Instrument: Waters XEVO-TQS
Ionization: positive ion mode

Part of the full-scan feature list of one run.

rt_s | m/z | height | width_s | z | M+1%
381 | 709.061 | 3.9e7 | 37 | - | -
381 | 757.193 | 3.2e7 | 32 | - | -
381 | 760.329 | 3.2e7 | 33 | - | -
381 | 714.629 | 2.9e7 | 19 | - | -
381 | 535.735 | 2.8e7 | 14 | - | -
385 | 733.319 | 5.4e7 | 165 | - | -
385 | 733.447 | 4.6e7 | 159 | - | -
385 | 535.671 | 3.1e7 | 10 | - | -
388 | 109.909 | 3.3e7 | 6 | - | -
388 | 760.457 | 2.8e7 | 8 | - | -
389 | 109.845 | 3.1e7 | 5 | - | -
389 | 760.777 | 3.0e7 | 5 | - | -
395 | 326.310 | 3.1e7 | 14 | - | -
395 | 686.403 | 2.9e7 | 14 | - | -
397 | 362.537 | 3.3e7 | 145 | - | -
401 | 125.846 | 1.3e8 | 69 | - | -
401 | 125.974 | 1.3e8 | 67 | - | -
401 | 126.038 | 1.3e8 | 65 | - | -
402 | 125.910 | 1.3e8 | 66 | - | -
402 | 125.782 | 1.3e8 | 65 | - | -
402 | 126.102 | 1.3e8 | 64 | - | -
402 | 125.718 | 1.3e8 | 64 | - | -
402 | 125.590 | 1.3e8 | 64 | - | -
402 | 125.654 | 1.3e8 | 64 | - | -
402 | 326.374 | 4.3e7 | 179 | - | -
402 | 239.903 | 4.0e7 | 111 | - | -
402 | 239.839 | 3.9e7 | 30 | - | -
403 | 126.166 | 1.3e8 | 58 | - | -
403 | 125.462 | 1.3e8 | 56 | - | -
403 | 125.526 | 1.3e8 | 62 | - | -
403 | 239.775 | 3.9e7 | 19 | - | -
404 | 240.095 | 3.9e7 | 168 | - | -
407 | 98.196 | 4.9e7 | 17 | - | -
408 | 214.877 | 1.3e8 | 32 | - | -
408 | 125.398 | 1.3e8 | 49 | - | -
408 | 126.294 | 9.2e7 | 40 | - | -
408 | 97.492 | 4.5e7 | 22 | - | -
409 | 214.685 | 1.3e8 | 32 | - | -
409 | 214.749 | 1.3e8 | 31 | - | -
409 | 214.941 | 1.3e8 | 32 | - | -
